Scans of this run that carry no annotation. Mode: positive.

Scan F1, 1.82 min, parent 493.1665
134.0326(84)
250.0798(100)
266.0525(7)
266.0760(51)
333.9722(2)
334.0131(3)

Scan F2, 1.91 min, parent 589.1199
136.0617(5)
207.9917(7)
248.9948(3)
250.0025(25)
262.0020(5)
277.9970(9)
292.0080(2)
296.7626(3)
304.0143(3)
322.0236(77)
323.0259(3)
339.0258(5)
340.0339(100)
394.0416(3)
395.0468(3)
457.0782(20)
497.1877(3)
576.8267(3)
589.1163(9)

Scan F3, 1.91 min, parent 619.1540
82.9323(3)
110.9761(3)
136.0617(4)
168.8055(3)
189.0078(6)
220.0144(3)
234.0302(5)
246.0299(18)
264.0400(5)
271.2030(3)
324.0624(38)
333.9919(9)
334.0285(5)
342.0731(25)
352.0563(100)
370.0671(35)
378.0703(13)
389.8589(3)
421.4625(4)
438.0951(4)
441.1074(3)
573.1483(16)

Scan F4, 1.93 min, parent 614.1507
129.1424(2)
178.1335(2)
333.9872(5)
334.0226(6)
406.0917(5)
421.5049(4)
434.0871(100)
452.0952(16)
564.0236(3)
614.1525(16)

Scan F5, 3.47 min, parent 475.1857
51.9796(3)
97.9343(3)
98.9761(4)
144.9802(4)
158.9966(8)
166.0862(3)
177.0076(4)
205.0022(7)
219.0175(9)
237.0283(9)
265.0257(4)
309.1372(9)
327.1458(5)
369.1595(4)
411.1683(27)
429.1800(71)
475.1853(100)

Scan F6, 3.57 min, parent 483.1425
177.0072(2)
215.0592(4)
219.0157(2)
219.0540(3)
233.0693(3)
243.0544(2)
261.0650(9)
269.0683(2)
273.0638(4)
275.0802(2)
285.1211(3)
287.0809(2)
316.8519(2)
333.8766(4)
333.9448(2)
353.0760(16)
363.0947(4)
365.1100(3)
371.0858(5)
437.1331(62)
455.1427(6)
483.1470(100)

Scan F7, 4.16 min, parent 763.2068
62.0757(3)
90.8754(4)
259.7748(5)
281.2580(4)
308.0280(6)
331.1006(19)
477.1581(100)
763.1977(65)

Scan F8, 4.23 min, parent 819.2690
227.0316(100)
333.8698(3)
407.0949(36)
435.1627(46)

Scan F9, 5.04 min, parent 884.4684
70.0660(4)
118.0688(19)
159.0924(2)
163.0909(2)
174.0578(2)
195.1123(2)
229.1547(22)
246.1274(5)
274.1222(34)
284.1395(4)
326.2075(100)
373.1906(59)
495.2593(3)
512.2864(7)
515.2819(8)
531.2743(10)
559.2695(24)
656.3232(9)

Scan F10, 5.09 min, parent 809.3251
138.0550(11)
206.0819(7)
269.1281(5)
285.1237(12)
287.1383(31)
297.1234(31)
311.1039(59)
311.1398(12)
313.1184(12)
329.1142(9)
343.1291(29)
431.1824(14)
449.1921(100)
475.1813(7)
476.1820(6)
506.1954(5)
579.2275(5)
597.2338(29)
612.2340(13)
622.2420(7)
741.2750(7)
759.2875(23)

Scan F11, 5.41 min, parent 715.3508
175.1495(1)
269.1350(1)
334.8677(1)
392.0683(1)
469.2042(11)
487.2167(10)
671.3237(4)
697.3331(4)
715.3508(100)

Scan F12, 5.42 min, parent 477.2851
81.0342(5)
125.0964(8)
147.1169(5)
157.1018(5)
161.0963(5)
189.1123(15)
193.1228(19)
227.1273(10)
233.1532(15)
249.1487(5)
267.1593(25)
273.1489(9)
339.2340(7)
349.2164(13)
357.2433(10)
367.2266(36)
385.2376(59)
403.2483(27)
433.2563(12)
441.2629(8)
459.2741(100)
477.2917(58)

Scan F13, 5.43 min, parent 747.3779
63.9532(3)
67.0185(3)
117.8855(4)
181.1867(4)
253.8304(4)
276.3210(3)
295.8994(3)
408.1758(4)
447.8338(4)
460.7359(4)
487.2159(11)
501.2308(10)
729.3467(4)
747.3763(100)

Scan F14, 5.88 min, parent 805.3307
150.0917(5)
178.0864(3)
182.0815(4)
204.0658(100)
206.0810(2)
268.1188(4)
281.1286(4)
285.1233(4)
303.1339(4)
309.1235(38)
313.1185(9)
327.1342(18)
341.1500(25)
342.1182(3)
369.1447(6)
393.1461(2)
465.1855(6)
492.2138(3)

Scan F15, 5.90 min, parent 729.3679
79.1025(2)
204.0656(5)
205.0701(3)
245.2971(2)
360.9705(2)
421.1751(2)
469.2038(14)
485.5370(3)
501.2286(17)
624.9078(2)
729.3669(100)

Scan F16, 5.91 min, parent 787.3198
56.0745(5)
150.0914(15)
153.0182(7)
204.0656(100)
257.1284(10)
309.1229(43)
327.1338(12)
341.1513(29)
393.1461(10)
444.3456(7)
673.9255(7)

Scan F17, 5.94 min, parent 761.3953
67.0427(4)
122.9381(5)
230.8657(5)
271.1878(5)
333.9864(10)
334.0253(12)
421.4767(5)
495.9075(5)
501.2325(23)
588.6061(5)
715.1351(5)
761.3925(100)

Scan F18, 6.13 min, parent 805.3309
122.0964(5)
150.0912(4)
172.0395(5)
204.0657(100)
309.1231(13)
313.1182(8)
327.1339(10)
334.0783(7)
341.1494(45)
369.1446(11)
387.1555(4)
393.1450(5)
411.1578(4)
429.1645(6)
447.1772(3)
465.1897(5)
583.2528(3)
611.2492(3)
644.2548(3)
670.2678(3)
746.2593(5)
759.3188(3)

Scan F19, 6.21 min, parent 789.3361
150.0913(20)
204.0658(31)
281.1296(8)
287.1385(19)
297.1238(48)
309.1234(43)
311.1388(20)
323.1006(8)
327.1349(10)
334.0954(17)
413.1715(8)
431.1809(21)
441.1454(13)
449.1921(100)
458.1707(36)
504.2126(18)
506.2315(9)
595.2543(28)
610.2538(15)
729.3036(8)
739.2963(13)
757.3068(14)

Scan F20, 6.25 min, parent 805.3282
150.0926(4)
167.0705(17)
176.0710(6)
204.0657(100)
268.1176(6)
285.1243(9)
296.1132(8)
303.1332(6)
309.1243(18)
313.1179(24)
327.1327(7)
341.1497(40)
342.1195(10)
393.1421(7)
399.0414(5)
423.7504(4)
445.3337(7)
465.1870(18)
476.7724(5)
478.1988(7)
492.2106(9)
582.6929(5)

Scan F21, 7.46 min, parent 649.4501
59.0500(3)
105.1020(2)
108.1270(2)
131.1068(5)
177.0884(96)
193.1200(40)
207.0989(57)
223.1304(100)
251.1257(4)
253.1410(73)
269.1713(8)
283.1499(3)
299.1829(10)
369.2239(5)

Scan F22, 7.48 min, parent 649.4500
59.0500(4)
131.1073(6)
177.0885(89)
193.1198(43)
207.0990(51)
223.1304(100)
253.1410(71)
253.1673(3)
269.1729(8)
283.1506(3)
297.1666(2)
299.1832(10)
369.2258(6)

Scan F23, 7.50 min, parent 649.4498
59.0500(3)
131.1067(5)
177.0884(95)
193.1198(38)
207.0990(53)
223.1304(100)
251.1244(3)
253.1408(63)
269.1722(10)
283.1510(5)
297.1671(3)
299.1815(8)
369.2240(6)

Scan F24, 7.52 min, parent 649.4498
59.0498(3)
131.1070(7)
177.0885(96)
193.1198(34)
207.0990(52)
223.1303(100)
251.1256(3)
253.1408(58)
269.1721(7)
283.1515(5)
299.1820(9)
339.2150(2)
369.2248(5)

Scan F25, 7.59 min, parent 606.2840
459.2178(10)
460.2248(1)
505.2645(2)
519.2394(8)
546.2613(6)
547.2706(14)
563.2667(1)
574.2572(7)
578.2861(1)
591.2612(3)
606.2837(100)

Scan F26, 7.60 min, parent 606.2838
459.2180(11)
460.2272(1)
505.2628(1)
519.2386(7)
531.2383(1)
546.2609(6)
547.2706(14)
574.2576(7)
578.2858(1)
591.2610(2)
606.2838(100)

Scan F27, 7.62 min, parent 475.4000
118.0501(8)
119.0537(5)
153.0033(21)
155.0194(19)
162.1382(4)
171.0142(100)
194.0308(5)
221.1019(13)
223.1178(13)
239.1133(50)
391.3063(29)
397.7621(4)
422.3141(5)
457.3957(4)
475.4019(61)

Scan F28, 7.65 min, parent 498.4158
137.0085(3)
153.0036(16)
155.0191(19)
171.0141(100)
194.0301(4)
221.1023(7)
223.1182(15)
239.1130(36)
262.1290(2)
391.3060(20)
407.3000(3)
457.3891(2)
475.4001(32)

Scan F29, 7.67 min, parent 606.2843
177.0884(1)
207.0991(1)
223.1302(1)
253.1404(1)
459.2179(10)
460.2236(1)
505.2621(2)
519.2385(9)
531.2386(1)
533.2548(1)
546.2605(8)
547.2706(14)
563.2653(1)
574.2571(7)
578.2891(1)
591.2604(3)
606.2838(100)

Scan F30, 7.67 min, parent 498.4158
137.0085(3)
153.0035(17)
155.0191(17)
171.0141(100)
194.0300(4)
221.1023(7)
223.1182(14)
239.1130(34)
262.1289(2)
391.3060(22)
407.3010(3)
475.4000(34)

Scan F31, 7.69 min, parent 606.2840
177.0884(3)
178.0928(1)
193.1197(1)
207.0992(2)
208.1023(1)
223.1303(2)
224.1326(1)
253.1408(2)
254.1439(1)
372.2429(1)
459.2180(10)
460.2235(1)
505.2620(2)
519.2388(8)
531.2401(1)
546.2607(7)
547.2706(13)
563.2678(1)
574.2567(6)
578.2897(1)
591.2618(3)
606.2838(100)

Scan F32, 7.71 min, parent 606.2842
177.0884(6)
178.0926(2)
193.1198(2)
207.0990(4)
208.1024(1)
223.1304(4)
224.1334(2)
253.1408(3)
254.1433(2)
295.1884(1)
296.1889(1)
325.1992(1)
372.2430(1)
459.2178(11)
505.2622(2)
519.2391(8)
531.2392(1)
546.2607(7)
547.2707(14)
574.2571(7)
591.2605(2)
606.2838(100)

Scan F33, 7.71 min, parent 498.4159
137.0085(3)
153.0034(17)
155.0191(18)
171.0141(100)
194.0303(5)
221.1025(6)
223.1181(14)
239.1130(34)
391.3060(22)
407.3007(2)
457.3861(2)
475.4000(31)

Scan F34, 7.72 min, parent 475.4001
59.0498(4)
131.1066(5)
135.0805(39)
153.0039(17)
155.0193(17)
165.0885(96)
171.0141(100)
177.0884(7)
181.1196(11)
191.1065(21)
193.1205(4)
194.0302(4)
195.0993(61)
209.1159(5)
211.1304(16)
221.1027(5)
223.1183(10)
239.1117(44)
241.1408(29)
325.1805(8)
391.3062(28)
475.4022(51)

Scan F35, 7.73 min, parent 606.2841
177.0885(7)
178.0925(2)
193.1195(2)
207.0991(4)
208.1024(2)
223.1302(5)
224.1336(2)
253.1409(3)
254.1439(2)
295.1884(1)
325.1987(1)
372.2445(1)
459.2180(11)
505.2622(2)
519.2384(8)
531.2419(1)
546.2609(6)
547.2705(14)
574.2566(6)
578.2908(1)
591.2599(3)
606.2839(100)

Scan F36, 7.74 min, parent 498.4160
137.0084(3)
153.0035(18)
155.0191(18)
171.0140(100)
194.0302(5)
221.1024(7)
223.1181(15)
239.1130(35)
391.3057(20)
407.2997(3)
457.3899(3)
475.3999(33)

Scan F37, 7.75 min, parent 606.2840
177.0887(3)
178.0910(1)
193.1194(1)
207.0993(2)
208.1023(1)
223.1307(2)
224.1330(1)
253.1414(1)
254.1432(1)
295.1886(1)
296.1902(1)
459.2180(11)
460.2236(1)
505.2632(2)
519.2386(8)
531.2424(1)
546.2606(7)
547.2704(14)
574.2571(7)
578.2877(1)
591.2610(3)
606.2839(100)

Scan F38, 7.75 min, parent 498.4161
137.0085(3)
153.0035(17)
155.0191(17)
171.0141(100)
194.0301(5)
221.1023(7)
223.1182(14)
239.1130(37)
262.1290(2)
391.3058(21)
407.3018(3)
457.3882(2)
475.4001(34)

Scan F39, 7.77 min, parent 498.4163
137.0084(4)
153.0035(18)
155.0191(18)
171.0140(100)
194.0302(5)
221.1024(7)
223.1181(15)
239.1130(39)
262.1290(2)
391.3059(21)
407.3019(2)
457.3876(3)
475.4001(33)

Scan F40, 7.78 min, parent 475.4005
83.0863(2)
110.0424(3)
137.0082(3)
153.0035(12)
155.0197(16)
171.0141(84)
221.1022(12)
223.1181(20)
239.1130(44)
304.0871(3)
391.3064(36)
407.2998(4)
411.2527(3)
434.2998(4)
457.3889(8)
464.6667(3)
475.4018(100)

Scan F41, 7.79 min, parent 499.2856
137.0085(2)
153.0035(16)
154.0032(6)
155.0192(17)
156.0187(5)
171.0141(100)
172.0139(38)
194.0299(4)
221.1018(4)
222.1041(3)
223.1180(12)
224.1196(8)
239.1131(27)
240.1146(23)
381.1856(2)
391.3056(6)
392.3083(20)
408.3053(4)
458.3929(3)
475.3993(3)
476.4027(46)
499.2854(84)

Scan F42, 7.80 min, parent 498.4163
137.0086(3)
153.0034(18)
155.0191(19)
171.0140(100)
194.0302(5)
221.1024(7)
223.1182(14)
239.1130(35)
391.3059(20)
407.3016(2)
457.3888(2)
475.3999(30)

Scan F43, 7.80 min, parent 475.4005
144.1915(2)
153.0036(14)
155.0192(16)
171.0140(100)
177.0882(4)
194.0313(2)
207.0993(3)
221.1026(8)
223.1180(17)
239.1132(38)
239.2891(3)
391.3070(23)
393.2454(6)
434.3023(4)
457.3928(4)
475.4025(45)

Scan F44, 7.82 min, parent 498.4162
137.0087(3)
153.0035(18)
155.0191(18)
171.0141(100)
194.0300(4)
221.1024(6)
223.1182(14)
239.1130(34)
391.3060(18)
407.3015(3)
457.3898(3)
475.4001(31)

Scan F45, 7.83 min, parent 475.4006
59.0500(4)
119.9450(3)
139.0392(3)
153.0036(17)
155.0197(17)
171.0141(92)
177.0885(100)
193.1198(4)
194.0292(4)
207.0991(71)
221.1027(5)
223.1181(11)
239.1129(46)
253.1406(44)
283.1512(10)
329.1935(5)
391.3063(27)
407.3026(3)
411.2563(3)
418.1619(3)
457.3930(3)
475.4020(55)

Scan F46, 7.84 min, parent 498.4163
137.0086(3)
153.0035(17)
155.0191(18)
171.0141(100)
194.0303(5)
221.1027(7)
223.1181(15)
239.1130(37)
262.1292(2)
391.3059(20)
407.3003(2)
457.3884(2)
475.4001(30)

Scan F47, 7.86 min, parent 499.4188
153.0036(17)
154.0030(7)
155.0190(15)
171.0141(100)
172.0137(40)
221.1024(8)
223.1180(17)
224.1194(12)
239.1131(39)
240.1145(28)
346.9740(15)
364.9836(11)
391.3057(11)
392.3082(35)
424.9513(32)
438.9673(11)
452.9824(13)
458.3909(7)
470.9932(23)
475.3997(8)
476.4026(100)
485.0085(15)

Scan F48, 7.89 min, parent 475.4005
79.0546(3)
83.0864(3)
93.0706(3)
95.0859(3)
137.0086(3)
139.0403(3)
153.0033(18)
155.0192(17)
171.0142(100)
173.0973(3)
177.0890(7)
194.0299(5)
209.1138(3)
221.1024(7)
223.1164(13)
239.1126(41)
262.1286(4)
391.3059(23)
407.2979(4)
434.3019(3)
447.2052(3)
475.4009(57)

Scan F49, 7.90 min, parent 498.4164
137.0085(3)
153.0034(17)
155.0191(18)
171.0140(100)
194.0302(4)
221.1025(7)
223.1181(15)
239.1130(37)
262.1286(2)
391.3058(20)
407.3009(2)
457.3873(3)
475.4000(32)

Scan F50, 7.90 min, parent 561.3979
177.0884(100)
193.1197(17)
207.0991(49)
223.1302(26)
253.1408(26)
283.1518(3)
295.1880(30)
325.1983(18)
371.2403(23)
413.2874(8)

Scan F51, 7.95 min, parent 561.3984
177.0885(100)
193.1197(10)
207.0991(45)
223.1304(31)
253.1407(34)
269.1722(2)
283.1518(6)
295.1887(6)
325.1992(4)
337.2346(4)
367.2454(11)
413.2874(12)
514.9461(4)

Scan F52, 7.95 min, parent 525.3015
57.8956(1)
67.0902(1)
81.9521(1)
109.1027(2)
166.7992(2)
174.0927(2)
261.1075(3)
347.1809(20)
379.2083(2)
407.2011(20)
421.2546(17)
433.2545(7)
465.2834(8)
493.2761(16)
507.4137(3)
525.3009(100)

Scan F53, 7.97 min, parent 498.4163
137.0086(3)
153.0035(18)
155.0191(19)
171.0141(100)
194.0302(5)
221.1024(7)
223.1181(15)
239.1131(37)
391.3061(23)
407.3002(3)
457.3884(2)
475.4001(33)

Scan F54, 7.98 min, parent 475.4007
80.9594(2)
81.0706(3)
91.0394(3)
95.0856(4)
97.0293(3)
137.0089(3)
153.0036(18)
155.0191(16)
161.1304(3)
171.0141(100)
194.0287(4)
221.1022(8)
223.1180(19)
239.1130(45)
313.2737(5)
371.9551(3)
391.3062(26)
407.3007(3)
434.1349(3)
434.2976(5)
457.3863(5)
475.4011(58)

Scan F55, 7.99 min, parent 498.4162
137.0085(3)
153.0035(19)
155.0191(18)
171.0141(100)
194.0301(6)
221.1024(7)
223.1181(14)
239.1130(34)
391.3059(21)
407.3010(3)
457.3893(2)
475.4001(31)

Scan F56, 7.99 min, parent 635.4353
59.0500(4)
131.1067(6)
163.0728(19)
177.0885(100)
179.1040(26)
193.1199(34)
207.0991(45)
209.1150(11)
223.1303(84)
239.1253(17)
251.1253(5)
253.1409(38)
255.1567(6)
269.1360(3)
269.1714(3)
285.1674(4)
293.1718(3)
325.1987(5)
339.2143(4)
369.2245(4)
515.3651(2)
575.3924(11)

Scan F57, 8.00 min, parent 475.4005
79.8824(2)
95.0864(2)
153.0034(19)
155.0195(20)
171.0141(100)
194.0298(6)
221.1026(9)
223.1182(17)
239.1133(41)
262.1281(4)
278.9019(3)
391.3062(27)
407.3019(3)
462.5166(3)
465.7372(3)
475.4030(42)

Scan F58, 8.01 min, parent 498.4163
137.0085(3)
153.0035(17)
155.0191(17)
171.0141(100)
194.0301(5)
221.1024(7)
223.1181(14)
239.1130(35)
391.3060(19)
407.3014(3)
457.3876(2)
475.4001(30)

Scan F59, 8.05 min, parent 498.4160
137.0085(3)
153.0034(17)
155.0191(20)
171.0141(100)
194.0302(5)
221.1024(7)
223.1182(15)
239.1130(37)
391.3059(20)
407.3008(3)
457.3887(2)
475.4001(32)

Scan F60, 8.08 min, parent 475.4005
81.0705(2)
95.0861(2)
102.9066(2)
139.0389(2)
141.9951(2)
153.0034(13)
155.0192(15)
171.0141(100)
194.0303(4)
221.1033(4)
223.1180(15)
239.1129(36)
262.1286(4)
391.3066(25)
457.3900(3)
475.4020(47)

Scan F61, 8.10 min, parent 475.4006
95.0859(2)
131.1379(2)
153.0033(18)
155.0189(18)
171.0140(100)
194.0299(5)
221.1026(7)
223.1180(15)
239.1129(37)
383.3645(2)
391.3048(21)
434.3015(3)
457.3899(3)
475.3990(51)

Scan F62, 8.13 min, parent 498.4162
137.0087(2)
153.0035(17)
155.0191(19)
171.0140(100)
194.0303(5)
221.1025(6)
223.1181(16)
239.1130(38)
262.1291(2)
391.3059(20)
407.3012(3)
457.3877(2)
475.3999(31)

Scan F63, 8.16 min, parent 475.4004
64.0471(2)
69.0883(2)
136.9492(2)
137.0087(3)
144.8940(2)
153.0034(13)
155.0190(16)
171.0141(100)
194.0304(6)
221.1026(9)
223.1174(13)
239.1128(34)
391.3048(22)
404.3523(2)
407.3004(4)
414.3238(3)
475.4028(57)

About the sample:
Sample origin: Celosia argentea
MS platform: Orbitrap Fusion
Study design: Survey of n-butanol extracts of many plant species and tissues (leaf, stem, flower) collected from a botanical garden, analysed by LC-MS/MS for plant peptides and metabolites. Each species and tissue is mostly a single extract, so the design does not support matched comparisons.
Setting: botanical garden, adult live plants
Material: leaf
Project: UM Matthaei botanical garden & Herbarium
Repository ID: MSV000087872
